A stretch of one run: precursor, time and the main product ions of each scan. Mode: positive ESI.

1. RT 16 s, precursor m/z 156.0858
• 110.0765,100
• 83.0658,54
• 93.0498,28
• 95.0651,21
• 82.0588,14
• 111.0796,9
• 81.0501,9
• 70.0724,7
• 111.0581,4
• 84.0691,3

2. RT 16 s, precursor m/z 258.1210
• 125.0049,100
• 104.1121,85
• 184.0765,82
• 86.1026,35
• 124.0442,29
• 84.0862,25
• 213.1283,19
• 98.9885,18
• 195.1175,14
• 147.0184,10

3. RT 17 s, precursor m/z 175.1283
• 70.0715,100
• 113.0761,48
• 130.1015,15
• 159.0811,15
• 116.0756,12
• 114.0599,7
• 98.0663,7
• 71.0758,6
• 86.0642,5
• 84.0866,5

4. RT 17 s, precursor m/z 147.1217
• 84.0863,100
• 84.0502,63
• 100.1175,11
• 85.0914,7
• 87.0498,4
• 67.0614,4
• 102.0597,4
• 85.0333,3
• 130.0902,2

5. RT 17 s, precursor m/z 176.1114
• 70.0715,100
• 113.0760,31
• 98.0649,15
• 159.0808,13
• 116.0751,12
• 130.1016,12
• 87.0498,7
• 84.9652,6
• 114.0582,6
• 71.0740,5

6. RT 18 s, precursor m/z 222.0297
• 162.9988,100
• 190.9931,43
• 144.9884,31
• 163.9997,27
• 218.9862,27
• 189.0392,27
• 164.9965,19
• 153.0160,17
• 135.0033,14
• 189.0083,12

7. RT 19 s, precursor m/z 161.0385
• 133.0390,100
• 103.0289,70
• 121.0398,59
• 151.0505,54
• 85.0202,29
• 105.0082,25
• 86.9978,24
• 115.0296,23
• 131.0239,16
• 123.0180,14

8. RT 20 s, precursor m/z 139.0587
• 93.0498,100
• 121.0441,44
• 137.0507,15
• 95.0658,14
• 94.0551,7
• 66.0406,6
• 96.0755,6
• 105.0092,5
• 110.0384,5
• 68.0562,5

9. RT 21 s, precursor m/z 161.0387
• 133.0395,100
• 103.0296,87
• 121.0395,82
• 151.0493,50
• 85.0190,45
• 86.9986,41
• 115.0292,37
• 105.0080,29
• 84.0495,25
• 131.0248,24

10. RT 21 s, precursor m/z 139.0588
• 93.0502,100
• 121.0448,48
• 137.0504,27
• 119.0407,12
• 110.0408,11
• 139.0555,11
• 95.0649,11
• 105.0086,6
• 122.0496,6
• 94.0547,5

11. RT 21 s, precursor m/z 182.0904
• 91.0598,100
• 136.0808,67
• 119.0542,55
• 123.0491,43
• 95.0547,40
• 107.0545,13
• 105.0502,10
• 149.0343,10
• 147.0481,8
• 131.0243,7

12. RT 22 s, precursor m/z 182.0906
• 91.0600,100
• 136.0806,80
• 119.0541,63
• 123.0491,46
• 95.0546,45
• 107.0541,19
• 105.0505,13
• 118.0702,9
• 131.0235,7
• 147.0489,7

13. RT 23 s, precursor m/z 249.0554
• 147.0189,100
• 129.0082,68
• 161.0341,60
• 143.0236,48
• 119.0240,47
• 101.0137,45
• 131.0235,31
• 130.0541,17
• 173.0338,13
• 84.0863,13

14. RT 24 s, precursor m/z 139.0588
• 93.0506,100
• 121.0449,61
• 137.0505,43
• 110.0395,24
• 119.0407,23
• 95.0660,11
• 120.0427,7
• 66.0409,7
• 96.0731,5
• 94.0444,5

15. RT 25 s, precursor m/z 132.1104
• 86.1020,100
• 84.0864,20
• 69.0756,11
• 87.1056,9
• 87.0320,4

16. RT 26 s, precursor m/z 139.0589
• 93.0502,100
• 121.0448,67
• 110.0405,28
• 137.0506,23
• 119.0409,21
• 95.0663,14
• 94.0495,7
• 97.0433,4
• 66.0396,4
• 120.0248,4

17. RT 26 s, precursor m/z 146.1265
• 100.1181,100
• 84.0866,86
• 84.0508,48
• 85.0945,47
• 86.1027,17
• 91.0594,13
• 70.0724,10
• 67.0624,8
• 119.0536,6
• 130.0908,5

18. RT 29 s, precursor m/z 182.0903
• 91.0597,100
• 136.0803,69
• 119.0543,63
• 95.0545,50
• 123.0489,48
• 107.0540,22
• 105.0499,13
• 147.0483,8
• 92.0624,7
• 118.0696,7

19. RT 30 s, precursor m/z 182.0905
• 91.0598,100
• 136.0804,65
• 119.0540,62
• 95.0545,47
• 123.0488,46
• 107.0538,20
• 105.0499,15
• 118.0708,9
• 147.0483,8
• 92.0628,6

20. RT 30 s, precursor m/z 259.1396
• 84.0863,100
• 195.1170,38
• 213.1279,33
• 170.0856,20
• 130.0551,19
• 86.1017,19
• 168.1058,11
• 84.0499,11
• 130.0923,10
• 147.0809,10

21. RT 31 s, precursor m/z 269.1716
• 137.0508,100
• 110.0762,94
• 136.0667,20
• 93.0505,7
• 138.0525,6
• 111.0803,6
• 83.0667,5
• 132.1069,5
• 86.1038,4
• 156.0823,4

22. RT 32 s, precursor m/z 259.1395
• 84.0866,100
• 195.1168,41
• 213.1272,35
• 86.1012,21
• 168.1062,18
• 130.0546,16
• 170.0844,14
• 114.0604,11
• 84.0499,10
• 132.1068,9

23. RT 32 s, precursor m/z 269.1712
• 110.0764,100
• 137.0505,84
• 136.0667,27
• 138.0545,8
• 93.0498,8
• 152.0619,7
• 178.1393,6
• 83.0658,6
• 111.0797,6
• 121.0693,5

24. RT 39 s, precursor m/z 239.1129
• 136.0810,100
• 123.0495,36
• 146.0644,33
• 165.0607,28
• 84.0868,28
• 162.0595,27
• 119.0551,23
• 150.0610,22
• 91.0602,20
• 147.0483,17

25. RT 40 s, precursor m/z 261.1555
• 84.0871,100
• 86.1022,62
• 130.0550,57
• 84.0504,36
• 195.1175,17
• 254.0569,15
• 130.0908,14
• 114.0598,12
• 132.1059,10
• 148.0664,10

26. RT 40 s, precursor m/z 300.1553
• 121.0701,100
• 150.0962,42
• 282.1364,15
• 122.0723,6
• 156.0820,6
• 151.0990,6
• 147.1198,5
• 84.0865,5
• 86.1018,5
• 254.0606,5

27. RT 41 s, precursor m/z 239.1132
• 136.0800,100
• 146.0662,42
• 123.0489,38
• 165.0602,31
• 150.0591,30
• 84.0861,29
• 119.0535,27
• 162.0613,26
• 147.0490,18
• 91.0596,15

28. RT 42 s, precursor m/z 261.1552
• 84.0865,100
• 86.1021,74
• 130.0549,38
• 84.0505,25
• 195.1176,21
• 148.0651,14
• 254.0586,14
• 147.0820,13
• 246.0881,13
• 130.0908,12

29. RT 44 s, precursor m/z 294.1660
• 88.0451,100
• 144.1073,60
• 138.0598,42
• 230.1430,24
• 110.0771,22
• 144.0710,22
• 152.0616,21
• 98.1010,20
• 238.0583,19
• 194.0335,17

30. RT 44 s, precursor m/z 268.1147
• 136.0670,100
• 137.0508,41
• 221.1703,14
• 137.1128,9
• 152.0611,6
• 84.0867,6
• 110.0763,5
• 266.1884,5
• 165.0594,5
• 150.0589,4

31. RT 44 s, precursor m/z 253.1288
• 136.0810,100
• 165.0591,46
• 120.0868,32
• 84.0860,29
• 123.0502,25
• 130.0911,21
• 147.0495,21
• 162.0822,20
• 119.0547,19
• 110.0752,18

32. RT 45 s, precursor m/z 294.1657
• 88.0443,100
• 144.1056,76
• 138.0595,46
• 116.1129,29
• 110.0764,27
• 230.1435,22
• 222.0278,19
• 84.0492,17
• 130.0899,16
• 136.0822,16

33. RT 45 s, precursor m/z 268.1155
• 136.0669,100
• 137.0510,36
• 221.1690,11
• 137.1114,5
• 84.0861,5
• 110.0776,5
• 150.0599,5
• 165.0586,4
• 152.0627,4
• 123.0492,3

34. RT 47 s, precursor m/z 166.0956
• 120.0858,100
• 103.0594,66
• 105.0500,10
• 121.0889,9
• 91.0599,7
• 93.0755,6
• 79.0602,5
• 104.0624,5
• 95.0551,5
• 107.0558,3

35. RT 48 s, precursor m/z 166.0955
• 120.0858,100
• 103.0595,76
• 105.0501,11
• 121.0889,8
• 91.0597,7
• 93.0753,7
• 95.0546,6
• 104.0625,6
• 79.0606,4
• 77.0444,4

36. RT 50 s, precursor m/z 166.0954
• 120.0857,100
• 103.0595,77
• 105.0500,11
• 121.0892,8
• 91.0598,8
• 93.0753,6
• 104.0627,6
• 95.0546,5
• 79.0603,5
• 77.0446,4

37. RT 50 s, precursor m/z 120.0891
• 103.0588,100
• 105.0497,71
• 95.0542,42
• 91.0593,41
• 77.0446,39
• 120.0851,24
• 102.0517,13
• 104.0620,13
• 118.0699,12
• 92.0636,8

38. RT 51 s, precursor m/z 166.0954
• 120.0857,100
• 103.0595,79
• 105.0497,11
• 91.0600,8
• 121.0888,8
• 93.0753,8
• 104.0628,5
• 95.0545,5
• 77.0448,5
• 79.0603,5

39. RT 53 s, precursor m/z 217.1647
• 72.0878,100
• 116.0753,22
• 84.0864,14
• 70.0722,12
• 125.0773,10
• 86.1037,8
• 169.0649,4
• 130.0928,4
• 73.0910,4
• 112.1218,4

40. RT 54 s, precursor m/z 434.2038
• 169.1013,100
• 201.0721,88
• 392.1801,50
• 323.1610,47
• 120.0855,41
• 127.0920,36
• 416.1823,31
• 306.1325,29
• 272.1479,26
• 240.1746,25

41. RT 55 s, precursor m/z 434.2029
• 169.1017,100
• 201.0730,79
• 392.1804,41
• 127.0920,35
• 323.1595,34
• 306.1313,28
• 416.1834,27
• 120.0859,26
• 72.0867,21
• 289.1747,20

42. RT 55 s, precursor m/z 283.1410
• 120.0864,100
• 136.0800,85
• 165.0583,55
• 152.0628,26
• 123.0972,24
• 182.0877,22
• 130.0920,18
• 177.0613,17
• 110.0783,16
• 74.0668,16

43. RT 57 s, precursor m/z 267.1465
• 120.0856,100
• 152.0615,23
• 137.0503,11
• 103.0594,11
• 84.0864,11
• 123.0500,10
• 136.0811,7
• 130.0910,6
• 110.0767,6
• 244.0250,5

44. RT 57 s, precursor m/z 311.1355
• 136.0806,100
• 165.0586,46
• 182.0858,38
• 123.0484,29
• 213.1257,19
• 84.0496,17
• 247.1168,15
• 84.0849,13
• 120.0851,11
• 137.0843,11

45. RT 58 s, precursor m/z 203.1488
• 86.1022,100
• 132.1085,20
• 120.0849,15
• 110.0756,15
• 91.0583,13
• 84.0868,11
• 87.1052,10
• 70.0714,9
• 175.1248,6
• 103.0622,5

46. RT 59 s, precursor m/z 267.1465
• 120.0859,100
• 152.0609,31
• 103.0589,11
• 121.0893,11
• 123.0477,10
• 166.0896,8
• 84.0871,8
• 136.0813,8
• 120.0518,6
• 130.0889,6

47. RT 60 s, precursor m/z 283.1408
• 146.0651,100
• 120.0859,80
• 136.0801,66
• 188.0742,66
• 165.0599,41
• 159.0975,22
• 144.0857,19
• 118.0706,19
• 123.0498,17
• 74.0661,16

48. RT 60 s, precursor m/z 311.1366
• 136.0802,100
• 165.0585,46
• 84.0505,28
• 182.0858,27
• 120.0854,20
• 213.1269,19
• 123.0483,13
• 119.0532,11
• 247.1107,10
• 147.0489,10

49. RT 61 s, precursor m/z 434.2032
• 169.1019,100
• 201.0734,83
• 392.1811,40
• 127.0918,39
• 323.1625,38
• 374.1704,22
• 306.1324,21
• 257.2006,19
• 272.1438,18
• 240.1749,17

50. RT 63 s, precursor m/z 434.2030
• 169.1015,100
• 201.0733,65
• 323.1601,47
• 127.0914,38
• 392.1811,37
• 272.1461,26
• 416.1827,21
• 306.1338,19
• 257.2016,18
• 374.1690,18

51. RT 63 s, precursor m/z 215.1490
• 116.0763,100
• 70.0712,32
• 72.0875,30
• 84.9636,8
• 125.0755,7
• 84.0860,5

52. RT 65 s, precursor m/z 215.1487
• 116.0759,100
• 70.0719,47
• 72.0871,38
• 86.1025,10
• 110.0780,7
• 84.9664,6
• 117.0788,6
• 84.0846,5

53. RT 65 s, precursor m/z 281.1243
• 120.0860,100
• 235.1837,21
• 146.0654,14
• 151.1280,13
• 110.0732,9
• 121.0886,8
• 103.0578,8
• 188.0747,8
• 130.0911,6
• 84.0884,6

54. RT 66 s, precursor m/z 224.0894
• 178.0771,100
• 153.0450,37
• 135.0342,33
• 132.0857,27
• 161.0503,26
• 162.0592,17
• 110.0404,17
• 130.0708,14
• 179.0600,13
• 105.0746,11

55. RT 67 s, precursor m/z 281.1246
• 120.0853,100
• 235.1844,35
• 146.0635,30
• 136.0803,17
• 84.0863,16
• 151.1270,16
• 103.0594,13
• 121.0897,10
• 110.0774,9
• 149.1122,9

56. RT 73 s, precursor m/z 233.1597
• 74.0668,100
• 86.1023,69
• 132.1062,53
• 142.1280,20
• 84.0867,15
• 187.1503,12
• 169.1404,10
• 84.0504,9
• 141.1431,5
• 103.0600,5

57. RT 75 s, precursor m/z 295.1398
• 120.0859,100
• 206.1219,14
• 103.0598,11
• 148.0650,9
• 130.0562,7
• 84.0858,6
• 121.0879,6
• 107.0551,6
• 130.0909,6
• 129.1037,6

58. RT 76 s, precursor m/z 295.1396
• 120.0854,100
• 206.1233,13
• 84.0868,11
• 121.0890,11
• 103.0598,8
• 107.0548,5
• 110.0769,5
• 152.0623,4
• 148.0692,4
• 130.0551,3

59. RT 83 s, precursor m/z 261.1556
• 84.0502,100
• 86.1019,56
• 132.1076,41
• 102.0603,31
• 197.1330,26
• 84.0874,14
• 85.0531,10
• 87.1083,7
• 141.0689,7
• 120.0845,6

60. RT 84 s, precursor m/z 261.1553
• 84.0501,100
• 86.1024,77
• 132.1074,38
• 197.1317,23
• 102.0597,20
• 84.0864,8
• 129.0709,7
• 243.1401,7
• 130.0924,6
• 141.0692,6

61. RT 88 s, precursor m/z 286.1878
• 188.0746,100
• 146.0646,99
• 144.0845,28
• 118.0702,26
• 159.0967,19
• 132.0857,18
• 147.0682,17
• 170.0640,12
• 143.0789,10
• 215.1405,10

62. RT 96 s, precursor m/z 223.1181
• 120.0860,100
• 103.0577,21
• 84.0866,16
• 130.0704,11
• 146.0669,11
• 158.1020,8
• 118.0722,8
• 110.0779,7
• 119.0788,7
• 134.0666,6

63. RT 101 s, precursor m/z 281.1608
• 136.0804,100
• 72.0872,80
• 165.0597,47
• 182.0855,30
• 91.0611,15
• 147.0481,14
• 123.0486,11
• 150.0838,11
• 137.0837,7
• 166.0607,6

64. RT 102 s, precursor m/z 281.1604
• 136.0807,100
• 72.0874,80
• 165.0595,53
• 182.0878,23
• 147.0484,22
• 123.0495,21
• 150.0818,13
• 119.0543,13
• 91.0606,10
• 110.0768,9

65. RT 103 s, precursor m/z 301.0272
• 186.0940,100
• 221.0627,55
• 185.0869,39
• 223.0590,24
• 108.0739,19
• 204.0364,16
• 219.0491,8
• 107.0653,7
• 187.0954,6
• 223.1112,6

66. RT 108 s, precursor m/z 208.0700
• 162.0594,100
• 144.0489,47
• 148.0416,14
• 163.0640,8
• 107.0538,6
• 174.9863,6
• 146.0663,5
• 116.0545,5
• 133.0577,5
• 84.0866,4

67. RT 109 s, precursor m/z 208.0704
• 162.0588,100
• 144.0492,48
• 148.0433,17
• 134.0668,12
• 163.0635,6
• 110.0760,5
• 107.0586,5
• 206.0476,4
• 174.9874,4

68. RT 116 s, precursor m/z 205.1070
• 146.0650,100
• 118.0703,85
• 143.0773,51
• 144.0854,40
• 132.0863,20
• 115.0593,18
• 170.0642,18
• 162.0603,17
• 142.0702,16
• 130.0699,16

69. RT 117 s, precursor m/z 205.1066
• 146.0652,100
• 118.0700,88
• 144.0844,40
• 143.0774,35
• 132.0843,23
• 142.0687,23
• 170.0646,18
• 188.0755,18
• 115.0599,17
• 130.0701,15

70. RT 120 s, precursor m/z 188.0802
• 143.0771,100
• 118.0699,96
• 115.0590,49
• 142.0701,43
• 146.0642,31
• 144.0845,27
• 91.0607,21
• 117.0637,17
• 170.0641,15
• 116.0630,12

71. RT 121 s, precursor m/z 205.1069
• 118.0699,100
• 146.0646,96
• 143.0774,50
• 144.0858,45
• 132.0854,28
• 142.0695,23
• 170.0645,21
• 159.0959,19
• 188.0744,19
• 130.0690,18

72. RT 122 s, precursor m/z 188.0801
• 118.0703,100
• 143.0774,62
• 146.0655,30
• 115.0589,27
• 144.0853,27
• 117.0625,16
• 142.0699,16
• 91.0601,14
• 170.0650,11
• 116.0663,6

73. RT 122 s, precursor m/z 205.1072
• 146.0647,100
• 118.0699,96
• 144.0854,44
• 143.0774,41
• 132.0859,30
• 142.0693,27
• 170.0641,19
• 115.0592,18
• 130.0698,17
• 159.0965,16

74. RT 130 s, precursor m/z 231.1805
• 86.1023,100
• 69.0766,12
• 72.0872,11
• 118.0911,5
• 87.1066,4

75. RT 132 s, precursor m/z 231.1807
• 86.1020,100
• 72.0869,35
• 69.0761,11
• 84.0875,6
• 132.1064,6
• 87.1076,5
• 118.0912,4
• 73.0892,3

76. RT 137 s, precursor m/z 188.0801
• 118.0702,100
• 143.0777,77
• 115.0590,38
• 146.0648,35
• 144.0841,29
• 142.0699,24
• 91.0601,19
• 117.0636,14
• 170.0634,10
• 116.0638,6

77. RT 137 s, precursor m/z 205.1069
• 118.0702,100
• 146.0649,99
• 143.0777,51
• 144.0850,48
• 132.0858,32
• 142.0698,24
• 130.0696,20
• 170.0648,19
• 115.0593,19
• 188.0743,17

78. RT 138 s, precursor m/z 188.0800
• 118.0700,100
• 143.0776,81
• 115.0590,34
• 146.0641,27
• 144.0844,27
• 142.0694,24
• 117.0633,18
• 91.0597,17
• 170.0653,12
• 155.0652,8

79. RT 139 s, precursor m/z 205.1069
• 146.0646,100
• 118.0702,98
• 144.0853,49
• 143.0774,48
• 132.0852,32
• 142.0698,25
• 170.0643,19
• 130.0696,18
• 115.0591,18
• 159.0963,17

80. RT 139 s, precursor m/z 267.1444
• 120.0858,100
• 166.0901,27
• 74.0673,18
• 84.0870,9
• 146.0643,8
• 110.0758,7
• 121.0884,7
• 103.0596,7
• 188.0751,5
• 176.1095,5

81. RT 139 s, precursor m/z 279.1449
• 136.0804,100
• 120.0860,34
• 116.0765,22
• 118.0920,18
• 91.0608,17
• 119.0544,14
• 100.0805,14
• 110.0767,9
• 123.0846,9
• 103.0587,6

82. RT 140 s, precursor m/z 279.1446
• 136.0800,100
• 120.0864,44
• 116.0749,39
• 100.0803,34
• 91.0594,26
• 119.0532,21
• 118.0908,19
• 123.0842,13
• 70.0702,9
• 84.0863,9

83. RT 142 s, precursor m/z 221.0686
• 186.0927,100
• 185.0862,79
• 108.0739,58
• 107.0644,21
• 110.0766,10
• 187.0958,7
• 170.0687,7
• 70.0712,7
• 120.0859,7
• 84.0869,5

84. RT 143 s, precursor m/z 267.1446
• 120.0855,100
• 166.0912,20
• 74.0668,15
• 110.0751,9
• 121.0900,5
• 146.0664,4
• 158.1006,4
• 97.9741,4
• 84.0881,4
• 91.0596,4

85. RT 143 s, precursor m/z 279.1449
• 136.0805,100
• 120.0858,39
• 116.0761,24
• 119.0539,21
• 91.0603,16
• 110.0757,9
• 70.0715,8
• 88.0444,5
• 123.0836,5
• 137.0835,5

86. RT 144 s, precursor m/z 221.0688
• 186.0947,100
• 185.0865,71
• 108.0735,64
• 107.0656,28
• 159.0852,8
• 84.0869,7
• 110.0762,7
• 187.0954,5
• 86.1033,5
• 170.0628,5

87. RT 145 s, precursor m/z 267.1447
• 120.0857,100
• 166.0908,21
• 74.0663,14
• 121.0887,9
• 110.0765,8
• 84.0871,7
• 103.0598,7
• 136.0795,5
• 146.0639,4
• 131.0544,4

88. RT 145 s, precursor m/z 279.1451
• 136.0804,100
• 116.0763,25
• 91.0596,24
• 120.0859,13
• 119.0535,13
• 70.0713,10
• 137.0838,9
• 110.0759,6
• 166.0902,4
• 118.0701,4

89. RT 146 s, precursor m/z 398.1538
• 147.0630,100
• 268.0833,46
• 151.9882,43
• 380.1332,37
• 149.0787,30
• 118.0372,29
• 197.0445,13
• 120.0850,9
• 269.0833,9
• 86.1034,9

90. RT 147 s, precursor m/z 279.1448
• 136.0805,100
• 116.0758,27
• 119.0540,18
• 91.0596,18
• 120.0848,13
• 70.0718,10
• 137.0833,7
• 110.0762,4
• 84.0497,3
• 117.0777,3

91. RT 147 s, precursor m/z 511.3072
• 493.2825,100
• 265.0894,39
• 494.2845,35
• 251.0748,14
• 214.1951,13
• 229.2059,12
• 155.1231,12
• 169.1378,8
• 322.1469,8
• 238.1603,7

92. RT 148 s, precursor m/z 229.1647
• 116.0755,100
• 86.1018,87
• 70.0715,38
• 72.0864,13
• 110.0751,9
• 87.1048,7
• 84.0860,6
• 133.0820,4
• 175.1229,4
• 130.0906,4

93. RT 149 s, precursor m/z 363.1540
• 304.0960,100
• 278.1169,39
• 260.1071,36
• 110.0757,20
• 86.0404,16
• 305.0987,11
• 86.1018,9
• 150.0614,9
• 205.1037,8
• 102.0594,7

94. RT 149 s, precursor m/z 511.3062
• 493.2830,100
• 494.2865,39
• 265.0896,25
• 251.0737,20
• 155.1230,18
• 214.1947,10
• 266.0946,9
• 254.1899,8
• 229.2076,8
• 238.1560,8

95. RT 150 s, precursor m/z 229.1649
• 116.0759,100
• 86.1026,79
• 70.0724,30
• 110.0769,7
• 69.0756,5
• 117.0773,5
• 87.1046,4
• 175.1209,4
• 72.0870,3
• 84.0868,3

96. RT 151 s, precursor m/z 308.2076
• 137.1118,100
• 264.2106,77
• 221.1685,60
• 266.1889,39
• 120.0860,27
• 262.1931,24
• 220.1857,24
• 129.1078,23
• 84.0864,22
• 110.0761,19

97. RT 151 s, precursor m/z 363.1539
• 304.0963,100
• 278.1176,38
• 260.1053,33
• 110.0762,15
• 86.0404,14
• 86.1021,14
• 305.1010,13
• 167.1093,11
• 150.0595,9
• 140.0764,8

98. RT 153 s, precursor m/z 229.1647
• 116.0757,100
• 86.1022,69
• 70.0715,37
• 69.0767,6
• 84.0870,4
• 110.0767,4
• 117.0775,3
• 129.1083,2

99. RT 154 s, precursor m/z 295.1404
• 120.0859,100
• 166.0892,35
• 84.0497,34
• 161.1125,17
• 129.1073,17
• 84.0852,14
• 130.0904,13
• 110.0762,11
• 102.0611,9
• 121.0897,9

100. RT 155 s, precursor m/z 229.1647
• 116.0755,100
• 86.1024,79
• 70.0713,34
• 84.0863,6
• 69.0760,6
• 117.0776,5
• 110.0754,4
• 87.1053,3
• 130.0903,3
• 72.0852,2

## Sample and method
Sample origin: Mus musculus
Mass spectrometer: impact
Run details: extract: 50% methanol; time: day 90 post-infection; treatment: uninfected control; health: healthy; material: feces; infection phase: post; latitude and longitude as deposited: 32.84 N, 117.26 W; method: LC-MS C18 positive ESI, maXis Impact
Keywords: Chagas, fecal, Trypanosoma cruzi
